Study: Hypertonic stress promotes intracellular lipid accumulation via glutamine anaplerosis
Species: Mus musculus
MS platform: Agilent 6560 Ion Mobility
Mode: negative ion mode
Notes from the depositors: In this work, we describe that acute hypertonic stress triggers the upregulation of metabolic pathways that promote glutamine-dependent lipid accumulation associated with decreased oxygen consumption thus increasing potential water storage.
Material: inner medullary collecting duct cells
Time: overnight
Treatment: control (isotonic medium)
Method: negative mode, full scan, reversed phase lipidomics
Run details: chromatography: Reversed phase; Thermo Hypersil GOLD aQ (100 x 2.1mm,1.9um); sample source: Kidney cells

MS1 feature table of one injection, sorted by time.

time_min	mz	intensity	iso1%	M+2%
17.45	218.9964	1.0e4	-	-
17.45	215.0923	9.3e3	-	-
17.45	1477.0029	8.4e3	-	-
17.45	1217.0820	7.6e3	-	-
17.46	675.6983	1.3e4	-	-
17.46	373.1858	8.5e3	-	-
17.46	127.0398	8.3e3	-	-
17.46	299.1493	8.0e3	-	-
17.48	1450.9816	1.7e4	-	-
17.48	111.0450	9.4e3	-	-
17.49	345.0062	1.6e4	-	-
17.49	285.2064	1.0e4	-	-
17.49	222.9980	9.1e3	-	-
17.49	1475.9937	9.0e3	-	-
17.49	317.1596	7.6e3	-	-
17.51	563.0252	1.6e4	-	-
17.51	871.0529	1.3e4	-	-
17.51	273.0094	1.2e4	-	-
17.51	303.0033	1.2e4	-	-
17.51	220.9846	1.0e4	-	-
17.51	1143.0764	9.0e3	-	-
17.51	1385.9468	8.9e3	92	-
17.53	369.0037	1.8e4	-	-
17.53	744.9546	1.4e4	-	-
17.53	266.9879	1.2e4	-	-
17.53	875.0532	1.2e4	-	-
17.53	329.1603	1.1e4	-	-
17.53	369.0334	1.0e4	-	-
17.53	261.0003	1.0e4	-	-
17.54	280.9989	2.0e4	-	-
17.54	659.0343	1.5e4	-	-
17.54	679.0360	1.5e4	-	-
17.54	809.0469	1.3e4	-	-
17.54	267.0050	1.2e4	-	-
17.54	240.9911	8.5e3	-	-
17.54	1183.0797	7.6e3	-	-
17.56	848.6734	2.2e4	54	-
17.56	894.9429	2.2e4	-	-
17.56	495.0187	1.7e4	-	-
17.56	675.0366	1.6e4	-	-
17.56	731.0401	1.4e4	-	-
17.56	857.0513	1.3e4	-	-
17.56	799.0478	1.2e4	-	-
17.56	241.0074	1.2e4	-	-
17.56	1021.0653	1.0e4	-	-
17.56	1061.0658	1.0e4	-	-
17.56	1099.0720	9.4e3	-	-
17.56	1171.0784	8.6e3	-	-
17.56	1173.0775	8.6e3	-	-
17.56	1195.0780	7.9e3	-	-
17.56	1191.0805	7.7e3	-	-
17.58	383.0115	2.0e4	-	-
17.58	844.9463	1.9e4	-	-
17.58	365.0113	1.7e4	-	-
17.58	276.9938	1.6e4	-	-
17.58	553.0250	1.3e4	-	-
17.58	883.0538	1.2e4	-	-
17.58	953.0598	1.1e4	-	-
17.58	965.0603	1.1e4	-	-
17.58	1201.0830	7.9e3	-	-
17.58	1165.0753	7.8e3	-	-
17.59	551.0258	1.7e4	-	-
17.59	499.0195	1.6e4	-	-
17.59	747.0425	1.4e4	-	-
17.59	713.0376	1.4e4	-	-
17.59	937.0579	1.3e4	-	-
17.59	1144.9267	1.2e4	-	-
17.59	257.0010	1.2e4	-	-
17.59	899.0557	1.2e4	-	-
17.59	969.0610	1.1e4	-	-
17.59	1017.0619	1.1e4	-	-
17.59	994.9359	1.1e4	-	-
17.59	1037.0662	9.8e3	-	-
17.61	661.0343	1.5e4	-	-
17.61	1094.9298	1.3e4	-	-
17.63	1421.9434	2.1e4	82	-
17.63	605.0299	1.4e4	-	-
17.63	785.0465	1.4e4	-	-
17.63	751.0430	1.4e4	-	-
17.63	891.0545	1.2e4	-	-
17.63	273.0071	1.2e4	-	-
17.63	943.0589	1.2e4	-	-
17.63	931.0577	1.2e4	-	-
17.63	699.4784	1.2e4	99	-
17.63	1117.0716	9.3e3	-	-
17.63	265.0083	9.1e3	-	-
17.63	1149.0747	9.1e3	-	-
17.64	481.0090	1.6e4	-	-
17.64	1107.0705	8.9e3	-	-
17.64	1135.0720	8.9e3	-	-
17.66	461.0180	1.4e4	-	-
17.66	685.0383	1.4e4	-	-
17.66	1447.9588	1.3e4	89	-
17.66	903.0554	1.2e4	-	-
17.66	644.9614	1.0e4	-	-
17.66	250.9939	9.7e3	-	-
17.66	232.9848	9.3e3	-	-
17.66	1344.9115	8.2e3	-	-
17.66	1181.0772	7.9e3	-	-
17.68	577.0271	1.5e4	-	-
17.68	703.0403	1.4e4	-	-
17.68	277.0088	1.0e4	-	-
17.68	1069.0696	9.9e3	-	-
17.68	1063.0672	9.7e3	-	-
17.68	1133.0720	9.7e3	-	-
17.68	1185.0807	8.2e3	-	-
17.68	712.4856	8.1e3	-	-
17.69	264.9953	1.4e4	-	-
17.69	791.0451	1.4e4	-	-
17.69	272.9968	1.2e4	-	-
17.69	1051.0667	9.7e3	-	-
17.69	1199.0826	8.7e3	-	-
17.69	1151.0753	8.3e3	-	-
17.69	199.0007	8.1e3	-	-
17.71	413.0117	1.9e4	-	-
17.71	579.0276	1.7e4	-	-
17.71	244.9927	1.5e4	-	-
17.71	713.0220	1.3e4	-	-
17.71	913.0570	1.1e4	-	-
17.73	244.9854	1.6e4	-	-
17.73	525.0241	1.5e4	-	-
17.73	955.0596	1.1e4	-	-
17.73	963.0611	1.1e4	-	-
17.73	1127.0750	8.7e3	-	-
17.73	1203.0824	8.1e3	-	-
17.73	1189.0803	7.9e3	-	-
17.74	643.0337	1.6e4	-	-
17.74	245.0016	1.4e4	-	-
17.74	459.0135	1.3e4	-	-
17.74	223.0004	1.1e4	-	-
17.74	218.9972	1.0e4	-	-
17.74	214.9952	1.0e4	-	-
17.74	459.2272	8.2e3	-	-
17.76	242.9901	1.6e4	-	-
17.76	639.0343	1.5e4	-	-
17.76	817.0493	1.3e4	-	-
17.76	837.0496	1.3e4	-	-
17.76	401.0386	9.8e3	-	-
17.78	585.0278	1.4e4	-	-
17.78	337.0044	1.4e4	-	-
17.78	865.0526	1.3e4	-	-
17.78	921.0571	1.2e4	-	-
17.78	260.9979	1.0e4	-	-
17.78	1053.0680	9.6e3	-	-
17.78	1065.0675	9.5e3	-	-
17.78	201.1127	8.5e3	-	-
17.79	671.0371	1.4e4	-	-
17.79	803.0472	1.4e4	-	-
17.79	849.0521	1.4e4	-	-
17.79	315.0054	1.3e4	-	-
17.79	220.9858	1.0e4	-	-
17.79	219.0032	9.8e3	-	-
17.79	222.9976	8.0e3	-	-
17.81	591.0295	1.5e4	-	-
17.81	617.0306	1.4e4	-	-
17.81	717.0412	1.4e4	-	-
17.81	294.9998	1.3e4	-	-
17.81	935.0580	1.3e4	-	-
17.81	266.9987	1.3e4	-	-
17.81	981.0618	1.1e4	-	-
17.81	1169.0780	8.0e3	-	-
17.81	229.0078	7.9e3	-	-
17.81	1165.0742	7.8e3	-	-
17.83	873.0521	1.2e4	-	-
17.83	186.9992	1.1e4	-	-
17.83	415.2322	7.9e3	-	-
17.84	885.8992	1.9e4	64	-
17.84	357.1900	9.3e3	-	-
17.84	431.2274	8.6e3	-	-
17.86	257.1751	9.8e3	-	-
17.91	1478.0111	8.8e3	94	-
17.96	1413.9774	2.0e4	83	46
17.96	1439.9944	8.7e3	96	-
17.99	271.1906	1.1e4	-	-
18.01	285.2063	1.1e4	-	-
18.01	243.1234	9.7e3	-	-
18.01	251.0017	8.5e3	-	-
18.01	173.0450	7.8e3	-	-
18.03	703.7320	1.3e4	-	-
18.03	229.1440	1.2e4	-	-
18.03	313.2376	1.0e4	-	-
18.03	327.2533	1.0e4	-	-
18.03	355.2848	7.6e3	-	-
18.04	127.0398	9.2e3	-	-
18.06	474.2849	1.3e4	-	-
18.06	185.0273	1.1e4	-	-
18.06	794.9503	9.7e3	-	-
18.06	387.2007	8.2e3	-	-
18.06	489.2699	7.9e3	-	-
18.08	1244.9191	1.3e4	-	-
18.08	267.0000	1.1e4	-	-
18.08	373.1860	9.2e3	-	-
18.08	1344.9109	8.0e3	-	-
18.09	304.9966	1.4e4	-	-
18.09	763.0437	1.3e4	-	-
18.09	337.0269	1.2e4	-	-
18.11	337.0002	1.6e4	-	-
18.11	647.0333	1.4e4	-	-
18.11	305.0203	1.2e4	-	-
18.11	219.0035	9.9e3	-	-
